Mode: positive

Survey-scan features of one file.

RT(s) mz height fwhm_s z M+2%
343 712.199 1.4e1 4 - -
344 769.188 3.0e1 5 - -
344 772.207 4.1e1 4 - -
344 773.235 2.1e1 5 - -
345 229.143 1.8e1 4 - -
346 285.173 3.9e1 6 - -
347 331.080 3.0e1 4 - -
348 331.213 1.5e1 4 - -
348 100.506 1.2e1 4 - -
348 145.933 1.3e1 9 - -
349 186.957 4.3e1 4 - -
349 156.972 1.2e1 4 - -
351 141.960 4.7e1 40 - -
352 227.025 3.7e1 3 - -
352 112.958 1.3e1 7 - -
354 139.036 3.6e1 4 - -
354 121.030 2.2e1 3 - -
354 237.955 3.8e1 4 - -
355 111.984 2.5e1 16 - -
355 831.226 2.4e1 3 - -
356 358.144 2.0e1 3 - -
356 311.126 1.4e1 3 - -
357 1468.813 1.5e1 2 - -
358 115.967 1.6e1 5 - -
358 114.968 1.4e1 15 - -
361 211.133 4.1e1 4 - -
362 159.964 1.3e1 5 - -
363 632.174 1.3e1 3 - -
363 653.161 1.2e1 3 - -
363 171.992 1.2e1 15 - -
363 631.160 3.0e1 3 - -
364 112.017 2.4e1 12 - -
364 599.131 2.1e1 4 - -
364 115.962 1.7e1 12 - -
366 761.186 2.4e1 2 - -
366 527.158 1.9e1 5 - -
366 353.091 1.6e1 3 - -
367 629.134 4.0e1 3 - -
367 115.966 1.5e1 4 - -
369 128.952 5.8e1 88 - -
370 112.959 1.2e1 10 - -
370 139.022 1.1e1 13 - -
371 145.929 1.6e1 7 - -
372 159.964 1.3e1 4 - -
373 169.979 2.0e1 6 - -
374 477.134 1.8e1 4 - -
375 112.014 2.5e1 13 - -
376 154.989 1.2e1 3 - -
376 241.881 1.1e1 7 - -
376 115.966 2.2e1 6 - -
377 689.196 3.8e1 3 - -
377 100.508 1.9e1 6 - -
377 690.215 1.4e1 4 - -
379 115.969 2.3e1 5 - -
381 182.980 1.4e1 3 - -
382 478.151 4.6e1 4 - -
383 478.142 4.7e1 3 - -
384 873.171 5.3e1 5 - -
384 154.989 1.7e1 4 - -
385 873.185 5.4e1 4 - -
385 556.159 2.3e1 4 - -
386 112.954 1.4e1 4 - -
386 111.518 1.2e1 9 - -
386 186.958 4.6e1 30 - -
388 110.017 1.7e1 7 - -
388 145.932 1.3e1 8 - -
389 169.977 1.6e1 3 - -
389 419.095 4.4e1 3 - -
390 112.960 1.3e1 4 - -
392 115.966 2.0e1 18 - -
392 159.964 1.3e1 3 - -
393 141.964 3.8e1 5 - -
394 128.952 5.7e1 18 - -
395 169.980 1.8e1 7 - -
395 112.960 1.9e1 11 - -
395 154.988 1.6e1 8 - -
396 141.959 3.8e1 8 - -
396 171.994 2.2e1 8 - -
399 156.969 1.2e1 3 - -
400 182.980 1.6e1 8 - -
401 159.972 1.2e1 3 - -
401 110.019 2.0e1 17 - -
403 186.960 5.6e1 5 - -
404 171.988 1.5e1 7 - -
404 145.929 1.2e1 8 - -
405 100.511 1.5e1 5 - -
405 112.956 1.3e1 6 - -
406 186.958 4.6e1 15 - -
407 158.000 1.2e1 4 - -
408 115.967 1.9e1 19 - -
408 145.929 1.2e1 8 - -
408 372.129 1.2e1 2 - -
409 159.962 1.5e1 9 - -
410 156.971 1.6e1 4 - -
410 115.963 1.5e1 10 - -
410 110.018 2.0e1 7 - -
411 139.023 1.1e1 4 - -
412 111.519 1.4e1 6 - -
414 156.974 1.4e1 3 - -
414 154.993 1.9e1 15 - -
415 169.978 2.1e1 16 - -
417 415.156 4.7e1 3 - -
418 111.984 2.8e1 29 - -
420 273.187 2.3e1 3 - -
420 171.993 1.5e1 8 - -
420 349.192 3.0e1 4 - -
420 111.986 2.3e1 4 - -
420 159.962 1.3e1 5 - -
420 362.115 1.2e1 4 - -
421 186.957 4.9e1 13 - -
422 497.145 4.8e1 3 - -
423 100.509 1.5e1 13 - -
424 258.895 1.2e1 4 - -
424 139.989 1.3e1 13 - -
424 112.959 1.2e1 4 - -
425 714.064 3.5e1 3 - -
425 330.070 2.2e1 5 - -
426 236.945 1.1e1 4 - -
427 549.134 3.1e1 3 - -
428 111.983 1.8e1 7 - -
429 475.338 1.3e1 4 - -
429 374.288 5.2e1 4 - -
429 213.150 5.2e1 3 - -
429 258.191 1.9e1 3 - -
429 268.073 1.2e1 4 - -
430 360.272 5.2e1 4 - -
430 133.101 4.2e1 4 - -
430 695.403 3.7e1 2 - -
430 135.117 3.2e1 3 - -
430 622.435 2.7e1 3 - -
430 239.185 2.4e1 5 - -
430 813.296 1.6e1 3 - -
430 367.187 5.5e1 4 - -
430 307.086 4.8e1 5 1 -
430 346.260 4.7e1 3 - -
430 387.147 3.9e1 4 - -
430 1094.510 3.6e1 3 - -
430 171.104 2.2e1 3 - -
430 107.085 2.2e1 3 - -
431 235.168 5.7e1 5 - -
431 353.230 5.4e1 4 - -
431 173.133 1.4e1 4 - -
432 154.988 1.4e1 3 - -
432 497.138 3.3e1 4 - -
432 112.956 1.6e1 2 - -
432 139.024 1.3e1 3 - -
433 156.970 1.8e1 6 - -
433 159.964 1.2e1 3 - -
434 154.994 1.8e1 4 - -
434 139.986 1.5e1 9 - -
434 169.975 1.5e1 4 - -
436 141.960 4.7e1 5 - -
437 145.933 1.1e1 10 - -
437 659.139 1.5e1 5 - -
437 117.962 1.2e1 7 - -
438 186.960 4.3e1 12 - -
438 130.968 5.7e1 8 - -
439 143.957 1.1e1 4 - -
440 141.963 4.3e1 5 - -
440 169.978 2.0e1 5 - -
441 130.965 5.8e1 5 - -
442 112.960 1.8e1 8 - -
443 226.178 3.4e1 3 - -
443 171.996 1.6e1 3 - -
443 114.972 1.1e1 2 - -
444 432.107 2.2e1 4 - -
444 127.040 1.8e1 3 - -
445 396.220 2.6e1 4 - -
445 115.964 2.2e1 7 - -
445 159.967 1.5e1 3 - -
445 301.977 1.5e1 3 - -
445 145.928 1.4e1 15 - -
445 117.957 1.2e1 8 - -
446 186.957 4.6e1 8 - -
446 171.992 1.2e1 4 - -
447 128.952 5.7e1 14 - -
447 130.966 5.3e1 7 - -
450 100.508 1.4e1 11 - -
450 186.961 4.7e1 6 - -
450 110.018 2.2e1 14 - -
451 121.100 1.5e1 5 - -
451 251.125 3.3e1 3 - -
452 211.133 3.2e1 3 - -
452 279.093 2.5e1 5 - -
452 111.983 2.2e1 13 - -
452 285.063 2.9e1 5 - -
452 171.995 1.3e1 7 - -
452 159.969 1.1e1 9 - -
455 1098.554 4.2e1 4 1 -
455 125.095 1.1e1 5 - -
456 625.469 3.8e1 4 - -
456 596.302 3.3e1 3 - -
456 699.429 3.2e1 3 - -
456 348.271 3.1e1 3 - -
456 167.142 2.9e1 4 - -
456 179.144 2.2e1 3 - -
456 723.397 2.1e1 2 - -
456 686.442 1.9e1 3 - -
456 705.431 1.4e1 4 - -
456 109.100 1.2e1 3 - -
456 376.305 5.1e1 5 - -
456 267.069 4.9e1 5 - -
456 712.398 4.9e1 3 - -
456 489.355 4.2e1 4 - -
456 133.104 3.9e1 5 - -
456 362.293 3.7e1 4 - -
456 135.116 3.7e1 5 - -
456 356.051 1.9e1 3 - -
457 367.152 3.8e1 3 - -
457 163.110 1.2e1 4 - -
457 325.096 1.2e1 6 - -
459 241.885 1.2e1 7 - -
459 186.956 3.7e1 5 - -
459 143.966 1.4e1 4 - -
460 130.966 5.6e1 5 - -
460 111.983 2.4e1 4 - -
462 279.093 5.3e1 4 1 -
462 141.960 3.7e1 3 - -
462 227.124 2.9e1 3 - -
462 273.087 1.7e1 5 - -
462 269.085 4.3e1 4 - -
462 268.067 1.1e1 3 - -
463 119.084 1.1e1 5 - -
463 158.004 1.1e1 16 - -
464 156.972 1.6e1 10 - -
465 141.957 3.3e1 5 - -
465 169.979 2.0e1 8 - -
467 114.968 1.1e1 6 - -
468 182.977 2.0e1 7 - -
468 111.516 1.3e1 6 - -
470 351.214 3.2e1 3 - -
472 186.956 5.1e1 6 - -
472 115.962 1.5e1 7 - -
472 145.932 1.4e1 6 - -
474 186.961 4.2e1 4 - -
474 159.962 1.4e1 5 - -
474 258.886 1.2e1 5 - -
475 139.990 1.2e1 3 - -
477 143.961 1.1e1 4 - -
478 113.014 1.3e1 4 - -
478 241.889 1.2e1 8 - -
478 154.989 1.6e1 7 - -
479 112.959 1.8e1 5 - -
479 159.961 1.3e1 4 - -
479 156.968 1.3e1 2 - -
481 110.017 2.5e1 15 - -
481 100.506 1.3e1 6 - -
482 114.970 1.4e1 3 - -
483 186.958 4.8e1 6 - -
485 100.509 1.4e1 8 - -
486 145.927 1.5e1 6 - -
486 576.138 1.2e1 5 - -
486 139.987 1.5e1 6 - -
486 156.967 1.3e1 2 - -
486 114.967 1.3e1 6 - -
487 112.961 1.5e1 7 - -
488 154.990 2.5e1 15 - -
488 115.966 2.1e1 26 - -
488 141.959 4.5e1 17 - -
489 110.018 2.6e1 12 - -
489 149.023 2.5e1 6 - -
490 186.957 4.8e1 14 - -
492 236.935 1.2e1 4 - -
493 139.993 1.4e1 3 - -
494 159.966 1.5e1 6 - -
494 141.961 4.3e1 15 - -
494 186.960 4.1e1 8 - -
494 111.517 1.7e1 11 - -
497 228.194 1.2e1 3 - -
499 112.960 1.6e1 6 - -
499 115.964 2.3e1 23 - -
500 143.959 1.4e1 12 - -
501 186.957 4.7e1 6 - -
501 111.980 2.2e1 5 - -
503 258.885 1.5e1 5 - -
505 353.232 3.0e1 5 - -
505 171.998 1.4e1 4 - -
507 169.977 1.8e1 22 - -
508 111.981 3.2e1 5 - -
508 184.988 1.3e1 8 - -
509 154.993 2.2e1 8 - -
509 497.310 1.5e1 5 - -
510 241.887 1.8e1 5 - -
513 112.957 1.4e1 20 - -
515 100.507 2.1e1 30 - -
515 171.989 1.3e1 4 - -
517 186.957 3.9e1 3 - -
517 159.965 1.6e1 10 - -
518 111.518 1.6e1 8 - -
518 156.968 1.2e1 5 - -
519 154.991 1.9e1 6 - -
520 186.959 4.6e1 24 - -
520 265.104 4.0e1 3 - -
520 111.984 2.8e1 24 - -
520 184.984 1.3e1 4 - -
521 114.970 1.4e1 7 - -
522 111.980 2.5e1 13 - -
524 171.996 1.5e1 8 - -
525 114.973 1.2e1 4 - -
525 130.965 5.0e1 4 - -
525 111.521 1.5e1 9 - -
526 143.959 1.8e1 6 - -
527 536.339 1.3e1 9 - -
527 139.019 1.1e1 7 - -
528 139.983 2.0e1 8 - -
528 141.957 4.0e1 6 - -
528 154.986 2.4e1 5 - -
529 115.964 1.9e1 12 - -
530 112.961 1.4e1 7 - -
530 258.890 1.6e1 4 - -
530 159.964 1.2e1 5 - -
531 182.985 1.2e1 5 - -
531 141.960 4.6e1 24 - -
532 257.188 1.4e1 4 - -
532 536.337 1.3e1 2 - -
532 117.959 1.2e1 4 - -
533 111.983 2.5e1 18 - -
533 154.994 1.6e1 5 - -
533 182.978 1.4e1 4 - -
533 293.218 1.1e1 5 - -
536 275.201 5.8e1 5 1 -
536 128.951 4.5e1 4 - -
536 241.885 1.6e1 8 - -
537 111.517 1.5e1 3 - -
538 236.943 1.4e1 3 - -
538 114.968 1.2e1 5 - -
538 141.960 4.2e1 8 - -
538 112.956 1.4e1 7 - -
539 112.961 1.4e1 7 - -
540 141.962 4.1e1 7 - -
540 154.983 2.1e1 7 - -
542 115.968 2.0e1 7 - -
543 171.990 1.4e1 4 - -
543 433.244 5.9e1 3 - -
543 111.520 1.4e1 6 - -
544 369.172 3.1e1 9 - -
544 488.264 2.2e1 5 - -
544 145.936 1.1e1 7 - -
545 147.064 1.5e1 9 - -
546 790.377 3.3e1 7 - -
546 110.019 2.9e1 4 - -
546 489.098 1.4e1 5 - -
546 440.095 1.3e1 5 - -
546 112.517 1.1e1 13 - -
546 826.269 1.7e1 5 - -
546 143.965 1.3e1 5 - -
547 466.226 5.2e1 9 - -
547 797.324 1.5e1 5 - -
547 119.051 1.2e1 4 - -
547 425.135 4.2e1 10 - -
547 434.248 1.6e1 7 - -
548 486.097 4.2e1 9 - -
548 488.256 2.7e1 9 - -
548 235.008 1.2e1 6 - -
548 248.007 1.2e1 2 - -
548 796.331 4.2e1 9 - -
548 475.249 2.7e1 5 - -
549 281.100 2.9e1 9 1 -
549 159.964 1.3e1 7 - -
549 267.121 5.6e1 8 - -
549 411.166 2.0e1 7 - -
551 130.969 5.6e1 10 - -
551 184.983 1.3e1 5 - -
552 141.958 3.8e1 4 - -
553 141.963 4.2e1 8 - -
554 236.945 1.4e1 5 - -
554 130.966 4.8e1 11 - -
555 154.990 1.8e1 6 - -
556 111.521 1.6e1 13 - -
557 112.953 1.3e1 3 - -
558 409.159 1.4e1 2 - -
558 114.971 1.2e1 8 - -
560 100.507 2.2e1 25 - -
561 169.978 1.4e1 6 - -
564 171.995 1.4e1 2 - -
564 143.959 1.6e1 14 - -
565 169.976 1.8e1 4 - -
566 184.989 1.6e1 6 - -
566 186.958 4.6e1 38 - -
566 130.967 4.3e1 16 - -
567 241.884 1.7e1 10 - -
568 139.989 2.8e1 17 - -
568 145.932 1.4e1 4 - -
568 114.968 1.1e1 5 - -
569 171.991 1.3e1 8 - -
569 113.014 1.2e1 8 - -
569 169.979 1.5e1 8 - -
570 111.519 1.9e1 15 - -
571 115.965 2.4e1 23 - -
571 159.959 1.4e1 7 - -
572 141.959 3.8e1 9 - -
572 111.984 1.9e1 13 - -
573 112.959 1.6e1 6 - -
574 154.984 1.8e1 3 - -
576 139.989 3.0e1 29 - -
576 169.980 1.6e1 9 - -
576 145.934 1.5e1 3 - -
580 117.964 1.1e1 5 - -
581 111.517 1.6e1 5 - -
581 141.986 1.4e1 4 - -
